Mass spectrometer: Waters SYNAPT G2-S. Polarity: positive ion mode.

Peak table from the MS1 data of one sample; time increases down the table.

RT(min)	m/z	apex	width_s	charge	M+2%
8.37	241.177	9.1e3	28	-	-
8.45	332.331	2.3e4	16	-	-
8.45	139.988	6.0e3	117	1	40
8.64	473.250	1.5e5	28	-	-
8.70	365.135	2.1e4	12	-	-
8.83	335.125	8.7e4	17	-	-
8.83	351.099	4.4e4	12	-	-
8.83	580.670	2.0e4	17	-	-
8.83	610.354	9.0e3	17	-	-
8.83	601.338	6.9e3	17	-	-
8.83	556.644	5.2e3	12	-	-
8.91	705.419	2.5e4	17	-	-
8.91	683.406	2.0e4	21	-	-
8.91	713.407	1.8e4	17	-	-
8.91	507.292	1.1e4	20	-	-
8.91	661.393	8.3e3	13	-	-
8.97	617.367	1.5e4	17	-	-
8.97	639.378	1.0e4	17	-	-
8.97	573.341	7.6e3	17	-	-
8.97	647.367	5.7e3	17	-	-
8.97	581.328	4.8e3	24	-	-
9.11	815.510	6.8e3	20	-	-
9.11	228.232	4.9e3	17	-	-
9.17	551.354	2.0e4	15	-	-
9.17	595.380	1.4e4	15	-	-
9.17	463.302	8.3e3	15	-	-
9.17	639.406	7.9e3	12	-	-
9.17	419.276	6.2e3	12	-	-
9.17	611.354	6.0e3	15	-	-
9.44	473.344	2.6e4	20	-	-
9.44	429.318	2.4e4	17	1	-
9.44	297.240	2.2e4	13	1	-
9.44	385.292	1.3e4	17	-	-
9.44	341.266	1.3e4	17	1	-
9.44	443.333	1.0e4	17	1	-
9.44	487.359	8.4e3	17	1	-
9.44	399.307	5.4e3	25	1	-
9.44	531.385	5.2e3	17	-	-
9.44	489.318	5.1e3	28	-	-
9.58	144.102	7.3e3	109	-	-
9.58	170.097	6.8e3	246	-	-
9.64	311.255	4.2e4	15	1	-
9.64	355.281	1.5e4	15	1	-
9.72	337.235	5.1e3	20	-	-
9.91	325.271	8.8e3	20	-	-
9.91	550.627	6.0e3	20	1	-
10.98	610.183	6.7e3	16	1	43
10.98	631.111	5.3e3	16	-	-
12.77	557.094	1.1e4	12	1	44
13.16	124.088	1.7e4	31	1	-
13.24	103.956	7.3e3	20	-	-
13.24	102.128	5.7e3	15	-	-
13.36	230.141	7.9e3	15	-	-
13.44	139.988	1.7e5	20	-	-
13.71	113.964	2.0e4	36	-	-
13.71	141.959	6.4e3	44	-	-
13.82	137.988	1.8e4	36	1	-
13.82	190.933	6.2e3	59	-	-
13.82	126.972	5.2e3	39	1	-
